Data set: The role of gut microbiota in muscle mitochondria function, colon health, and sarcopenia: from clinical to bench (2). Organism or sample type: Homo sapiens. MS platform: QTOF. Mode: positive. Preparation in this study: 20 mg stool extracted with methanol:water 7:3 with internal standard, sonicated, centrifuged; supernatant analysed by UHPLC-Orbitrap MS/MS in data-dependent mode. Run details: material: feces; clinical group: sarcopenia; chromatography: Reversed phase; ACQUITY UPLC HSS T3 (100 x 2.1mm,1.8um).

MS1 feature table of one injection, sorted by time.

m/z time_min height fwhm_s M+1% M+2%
184.096 4.62 1.1e3 6 - -
235.027 4.62 8.4e2 3 - -
341.148 4.62 8.2e2 2 - -
430.332 4.62 7.2e2 3 - -
623.341 4.62 5.1e2 5 - -
133.086 4.62 4.9e2 5 - -
166.087 4.62 4.5e2 4 - -
224.185 4.62 4.1e2 3 - -
145.123 4.62 3.5e2 3 - -
95.049 4.62 3.2e2 9 - -
151.096 4.63 1.0e3 4 - -
309.206 4.63 7.5e2 15 - -
224.128 4.63 3.2e2 3 - -
313.163 4.63 4.0e2 2 - -
293.212 4.63 3.4e2 2 - -
243.206 4.64 1.2e3 3 - -
365.193 4.64 4.6e2 32 - -
350.217 4.64 2.8e2 3 - -
369.223 4.65 1.7e3 3 17 -
265.188 4.65 4.8e2 3 - -
349.200 4.65 4.7e2 17 - -
347.241 4.65 4.6e2 2 - -
212.129 4.65 4.2e2 9 - -
113.060 4.65 3.8e2 16 - -
388.175 4.66 1.2e3 4 - -
212.091 4.66 4.8e2 3 - -
222.111 4.66 4.7e2 2 - -
267.157 4.66 4.5e2 11 - -
87.044 4.66 4.3e2 11 - -
193.122 4.66 4.2e2 7 - -
317.175 4.67 1.3e3 2 - -
391.184 4.67 9.3e2 3 - -
303.134 4.67 8.3e2 3 - -
181.122 4.67 7.3e2 12 - -
335.190 4.67 6.9e2 2 - -
507.234 4.67 6.3e2 2 - -
213.128 4.67 4.5e2 2 - -
126.091 4.67 4.0e2 2 - -
262.981 4.67 3.3e2 2 - -
591.316 4.68 1.4e3 3 - -
216.159 4.68 7.7e2 2 - -
100.076 4.68 6.0e2 2 - -
357.141 4.68 5.4e2 2 - -
102.969 4.68 3.9e2 9 - -
205.060 4.68 1.1e3 2 - -
155.047 4.68 5.8e2 2 - -
317.151 4.72 9.1e2 6 41 -
615.313 4.72 4.7e2 9 - -
336.253 4.74 9.5e2 4 - -
267.120 4.74 4.7e2 3 - -
319.165 4.75 4.7e2 3 - -
647.339 4.78 1.1e3 5 39 -
114.948 4.78 3.1e2 7 - -
937.500 4.80 9.6e2 2 - -
196.097 4.80 8.1e2 3 - -
623.341 4.80 4.5e2 6 - -
663.334 4.81 1.7e3 2 38 -
353.206 4.81 1.2e3 3 - -
359.132 4.81 1.1e3 3 - -
303.170 4.81 5.6e2 2 - -
180.102 4.82 1.2e3 4 - -
305.186 4.82 8.4e2 4 - -
422.290 4.82 7.7e2 4 - -
345.177 4.82 4.3e2 2 - -
327.168 4.82 3.4e2 2 - -
420.273 4.83 2.9e2 3 - -
306.190 4.83 8.3e2 3 - -
338.967 4.84 2.9e2 6 - -
99.980 4.85 3.6e2 12 - -
295.152 4.85 3.2e2 4 - -
186.222 4.86 6.2e2 3 - -
281.135 4.86 3.4e2 5 - -
101.950 4.87 1.4e3 145 - -
212.129 4.87 1.2e3 4 - -
262.981 4.88 3.2e2 2 - -
104.993 4.89 2.9e2 6 - -
173.961 4.90 3.3e2 16 - -
261.101 4.90 3.2e2 16 - -
450.238 4.91 5.8e2 3 - -
82.998 4.92 3.4e2 13 - -
319.164 4.92 3.2e2 2 - -
351.191 4.93 1.2e3 4 - -
373.173 4.93 4.9e2 3 - -
336.253 4.93 1.7e3 6 - -
333.181 4.93 1.4e3 3 - -
612.345 4.93 6.4e2 14 - -
113.060 4.93 2.6e2 3 - -
504.267 4.94 4.2e2 3 - -
262.981 4.94 2.9e2 5 - -
255.065 4.95 6.3e2 3 - -
611.342 4.96 1.6e3 14 - -
232.094 4.96 1.1e3 7 - -
375.188 4.96 7.1e2 5 - -
701.409 4.96 5.9e2 5 - -
422.289 4.96 5.7e2 5 - -
481.278 4.96 5.5e2 2 - -
445.258 4.96 4.0e2 2 - -
130.159 4.96 3.1e2 17 - -
319.202 4.96 3.0e2 3 - -
755.417 4.97 1.1e3 2 - -
390.208 4.97 1.1e3 7 - -
503.260 4.97 1.0e3 3 - -
498.306 4.97 8.8e2 3 - -
647.340 4.97 7.4e2 5 - -
405.177 4.97 6.8e2 3 - -
373.151 4.97 3.4e2 2 - -
500.320 4.98 4.5e2 2 - -
334.237 4.99 9.2e2 4 - -
505.276 4.99 6.8e2 2 - -
291.196 4.99 2.9e2 6 - -
99.980 5.00 3.5e2 4 - -
338.967 5.01 2.8e2 2 - -
193.122 5.02 9.5e2 14 - -
473.249 5.02 6.3e2 3 - -
187.064 5.02 3.2e2 2 - -
432.274 5.03 4.4e2 2 - -
223.132 5.03 3.6e2 5 - -
95.049 5.03 3.0e2 5 - -
235.131 5.04 5.5e2 47 - -
211.169 5.04 4.7e2 34 - -
623.342 5.05 5.8e2 9 - -
267.121 5.06 5.2e2 3 - -
81.033 5.06 3.3e2 7 - -
281.136 5.06 2.9e2 5 - -
367.173 5.06 2.7e2 3 - -
983.530 5.07 1.8e3 2 56 -
267.157 5.07 5.5e2 61 - -
305.180 5.07 4.4e2 18 - -
293.136 5.07 8.8e2 10 - -
253.142 5.07 5.3e2 28 - -
265.141 5.07 5.1e2 36 - -
463.267 5.07 4.9e2 3 - -
445.258 5.07 3.9e2 2 - -
251.125 5.07 3.3e2 10 - -
434.288 5.08 2.9e2 6 - -
367.209 5.09 9.1e2 14 - -
107.070 5.10 4.6e2 72 - -
430.315 5.10 4.0e2 8 - -
221.116 5.10 3.2e2 8 - -
127.075 5.10 3.1e2 9 - -
409.256 5.11 8.9e2 4 - -
381.310 5.11 6.7e2 3 - -
255.159 5.11 4.3e2 12 - -
207.158 5.11 3.6e2 13 - -
493.276 5.12 8.3e2 3 - -
196.097 5.12 4.0e2 2 - -
426.275 5.12 1.2e3 4 31 -
363.178 5.12 3.7e2 7 - -
547.326 5.13 1.5e3 4 36 -
85.065 5.14 3.7e2 6 - -
306.092 5.15 1.5e3 3 - -
98.070 5.15 8.0e2 3 - -
612.361 5.15 7.2e2 3 - -
114.064 5.15 5.5e2 3 - -
345.051 5.15 5.4e2 2 - -
242.130 5.15 4.7e2 3 - -
355.172 5.15 3.3e2 8 - -
162.031 5.16 1.2e3 3 - -
259.097 5.16 5.3e2 3 - -
322.183 5.16 3.9e2 3 - -
467.299 5.17 1.3e3 3 24 -
413.287 5.17 1.1e3 3 - -
489.282 5.17 5.2e2 2 - -
309.167 5.17 3.7e2 16 - -
279.157 5.17 5.9e2 24 - -
393.276 5.17 3.5e2 5 - -
99.044 5.17 2.5e2 5 - -
351.177 5.18 7.1e2 3 - -
225.148 5.18 6.4e2 26 - -
233.154 5.18 5.4e2 10 - -
262.981 5.18 3.9e2 13 - -
251.126 5.18 3.0e2 7 - -
609.363 5.19 1.2e3 3 45 -
401.337 5.19 7.9e2 3 - -
322.166 5.20 4.4e2 2 - -
237.148 5.21 5.8e2 10 - -
337.162 5.21 2.9e2 9 - -
255.159 5.22 8.8e2 3 - -
296.154 5.22 4.5e2 3 - -
353.153 5.22 4.5e2 2 - -
290.196 5.22 5.4e2 5 - -
338.967 5.22 4.3e2 12 - -
113.060 5.22 3.8e2 20 - -
311.125 5.22 3.1e2 3 - -
501.245 5.24 6.1e2 2 - -
392.279 5.24 4.8e2 9 - -
381.188 5.24 3.3e2 13 - -
479.263 5.25 6.8e2 3 - -
251.163 5.25 5.7e2 52 - -
496.290 5.25 5.0e2 2 - -
297.168 5.25 4.7e2 28 - -
347.183 5.25 4.6e2 93 - -
321.169 5.25 3.9e2 9 - -
85.065 5.25 2.5e2 4 - -
350.269 5.26 8.4e2 4 - -
383.203 5.26 5.7e2 10 - -
104.993 5.26 3.8e2 14 - -
291.196 5.26 3.2e2 7 - -
313.163 5.26 3.0e2 4 - -
365.193 5.27 6.3e2 19 - -
231.141 5.27 9.0e2 2 - -
266.102 5.27 5.8e2 4 - -
281.174 5.27 5.2e2 74 - -
249.150 5.28 1.2e3 3 - -
271.134 5.28 5.6e2 2 - -
309.087 5.29 4.5e2 3 - -
446.289 5.29 3.1e2 2 - -
431.134 5.30 6.4e2 3 - -
200.164 5.30 6.0e2 13 - -
377.127 5.30 5.4e2 2 - -
407.136 5.31 9.6e2 3 - -
107.967 5.31 2.8e2 6 - -
261.101 5.31 2.7e2 2 - -
155.038 5.32 6.5e2 3 - -
775.365 5.32 6.4e2 2 - -
377.280 5.32 5.5e2 4 - -
196.064 5.32 4.1e2 2 - -
232.094 5.32 6.8e2 3 - -
317.247 5.32 5.4e2 3 - -
94.041 5.32 4.4e2 45 - -
405.178 5.33 6.1e2 3 - -
427.246 5.33 5.1e2 3 - -
235.170 5.33 4.1e2 3 - -
337.162 5.33 3.2e2 5 - -
102.969 5.33 2.4e2 3 - -
195.039 5.34 7.9e2 3 - -
222.147 5.34 4.6e2 8 - -
189.023 5.35 6.5e2 3 - -
925.526 5.36 1.3e3 2 - -
547.327 5.37 1.3e3 5 42 -
519.234 5.37 1.2e3 3 - -
611.342 5.37 3.2e2 4 - -
448.305 5.37 6.2e2 4 - -
607.303 5.38 9.1e2 4 35 -
467.299 5.40 6.5e2 2 - -
216.196 5.42 5.0e2 2 - -
130.159 5.42 4.4e2 73 - -
292.227 5.42 4.3e2 3 - -
187.064 5.42 3.7e2 21 - -
307.152 5.43 3.5e2 2 - -
213.149 5.45 8.9e2 16 - -
401.207 5.45 5.3e2 3 - -
290.196 5.46 1.0e3 13 - -
305.174 5.46 5.3e2 12 - -
409.255 5.46 4.5e2 11 - -
251.125 5.46 2.7e2 3 - -
311.126 5.47 5.3e2 9 - -
425.251 5.47 3.0e2 4 - -
341.192 5.47 2.9e2 4 - -
291.197 5.47 3.7e2 13 - -
313.162 5.47 3.7e2 8 - -
127.076 5.47 2.6e2 6 - -
339.179 5.48 3.7e2 13 - -
336.253 5.48 3.5e2 3 - -
99.980 5.48 3.4e2 32 - -
427.266 5.48 3.1e2 2 - -
579.352 5.49 1.1e3 4 33 -
113.060 5.49 3.2e2 12 - -
407.240 5.49 2.7e2 3 - -
369.224 5.51 2.5e2 2 - -
327.169 5.52 5.2e2 3 - -
635.376 5.52 1.6e3 2 39 -
182.117 5.52 1.4e3 3 - -
629.389 5.52 7.6e2 2 - -
345.157 5.52 6.9e2 2 - -
181.108 5.52 6.8e2 2 - -
122.096 5.52 4.8e2 3 - -
306.191 5.52 4.8e2 3 - -
345.177 5.52 4.2e2 3 - -
342.227 5.54 5.0e2 74 - -
581.368 5.54 3.2e2 3 - -
321.169 5.58 3.6e2 17 - -
107.967 5.58 2.8e2 5 - -
211.133 5.59 1.2e3 3 - -
251.125 5.59 8.4e2 3 - -
475.267 5.59 6.2e2 2 - -
278.175 5.59 5.8e2 2 - -
435.274 5.59 3.2e2 2 - -
241.104 5.60 4.9e2 3 - -
383.203 5.61 3.5e2 40 - -
82.998 5.61 3.4e2 14 - -
240.987 5.61 2.9e2 6 - -
210.113 5.61 6.6e2 3 - -
399.321 5.62 5.0e2 2 - -
264.232 5.62 5.0e2 2 - -
130.024 5.63 1.0e3 4 - -
209.154 5.64 8.6e2 34 - -
360.238 5.64 5.5e2 60 - -
407.136 5.65 8.6e2 5 - -
369.224 5.65 5.3e2 2 - -
111.000 5.65 4.6e2 2 - -
427.266 5.66 8.8e2 8 - -
229.142 5.66 3.2e2 10 - -
409.136 5.66 2.8e2 2 - -
307.152 5.67 9.0e2 3 - -
207.138 5.67 8.2e2 3 - -
597.353 5.67 2.5e2 5 - -
99.980 5.68 3.5e2 2 - -
350.269 5.68 3.3e2 2 - -
341.192 5.68 2.8e2 4 - -
411.270 5.70 1.1e3 4 - -
82.999 5.70 3.8e2 4 - -
401.277 5.70 3.3e2 3 - -
337.161 5.71 4.7e2 6 - -
237.148 5.71 4.7e2 24 - -
269.175 5.71 4.1e2 5 - -
309.167 5.72 1.1e3 4 - -
249.148 5.73 1.6e3 4 - -
349.161 5.73 1.5e3 3 - -
344.207 5.73 5.1e2 2 - -
365.315 5.74 5.0e2 3 - -
220.094 5.74 4.5e2 2 - -
204.098 5.75 1.3e3 3 - -
409.256 5.75 9.3e2 10 - -
412.306 5.75 6.0e2 6 - -
378.248 5.75 4.0e2 22 - -
333.242 5.77 4.2e2 7 - -
361.284 5.79 9.5e2 4 - -
227.164 5.79 8.7e2 15 - -
611.342 5.79 4.2e2 6 - -
247.169 5.80 4.0e2 18 - -
293.173 5.81 2.9e2 4 - -
321.168 5.82 8.9e2 4 - -
221.154 5.82 8.8e2 4 - -
353.230 5.82 5.5e2 15 - -
477.404 5.82 4.5e2 2 - -
233.153 5.82 4.2e2 4 - -
225.184 5.83 4.1e2 31 - -
400.356 5.84 1.0e3 3 - -
382.154 5.84 8.0e2 3 - -
275.175 5.84 6.2e2 3 - -
300.217 5.84 4.3e2 37 - -
378.248 5.84 3.6e2 15 - -
261.101 5.84 2.9e2 3 - -
239.164 5.85 5.1e2 67 - -
446.310 5.85 4.7e2 2 - -
529.889 5.85 3.1e2 10 - -
240.988 5.85 2.9e2 3 - -
279.231 5.85 2.7e2 3 - -
193.122 5.86 4.1e2 11 - -
411.271 5.86 3.3e2 9 - -
187.064 5.86 3.0e2 5 - -
113.060 5.86 2.7e2 6 - -
231.178 5.87 3.7e2 2 - -
381.188 5.88 3.6e2 2 - -
186.119 5.88 3.4e2 28 - -
266.177 5.88 3.2e2 2 - -
455.297 5.89 7.9e2 7 - -
249.187 5.89 3.4e2 2 - -
354.264 5.91 3.6e2 2 - -
265.141 5.91 2.4e2 6 - -
207.137 5.92 2.9e2 6 - -
127.076 5.93 3.9e2 24 - -
337.236 5.93 2.4e2 4 - -
320.258 5.95 1.3e3 4 - -
265.179 5.95 1.0e3 47 - -
102.969 5.95 2.6e2 5 - -
611.342 5.96 5.8e2 4 - -
213.148 5.96 5.2e2 11 - -
369.261 5.96 4.3e2 2 - -
99.980 5.96 3.0e2 9 - -
261.101 5.97 2.8e2 2 - -
237.148 5.98 3.1e2 11 - -
325.199 5.99 1.8e3 4 26 -
305.172 5.99 1.2e3 7 - -
267.196 5.99 1.1e3 4 - -
249.185 5.99 7.4e2 4 - -
247.169 5.99 5.7e2 7 - -
285.205 5.99 4.0e2 3 - -
229.142 5.99 2.7e2 3 - -
211.133 6.01 2.8e2 3 - -
355.245 6.01 1.1e3 5 - -
241.180 6.01 5.2e2 33 - -
214.180 6.01 4.2e2 6 - -
279.232 6.01 3.5e2 5 - -
333.264 6.01 3.4e2 2 - -
416.352 6.02 1.1e3 3 - -
407.240 6.02 3.7e2 9 - -
529.889 6.02 3.2e2 6 - -
298.274 6.03 1.2e3 4 - -
251.162 6.03 2.9e2 7 - -
470.263 6.05 7.4e2 6 39 -
275.123 6.05 5.3e2 3 - -
291.088 6.05 4.9e2 2 - -
397.227 6.05 4.6e2 2 - -
341.193 6.05 3.7e2 25 - -
275.175 6.06 9.0e2 3 - -
269.105 6.06 7.8e2 3 - -
297.158 6.06 6.0e2 2 - -
299.137 6.06 5.3e2 2 - -
253.142 6.06 5.2e2 3 - -
310.133 6.06 5.0e2 3 - -
349.198 6.06 5.9e2 140 - -
381.310 6.07 1.3e3 7 - -
354.263 6.08 3.1e2 2 - -
472.244 6.09 6.6e2 3 - -
317.247 6.10 5.1e2 8 - -
382.314 6.10 2.9e2 5 - -
240.987 6.10 2.6e2 6 - -
195.137 6.10 1.4e3 4 - -
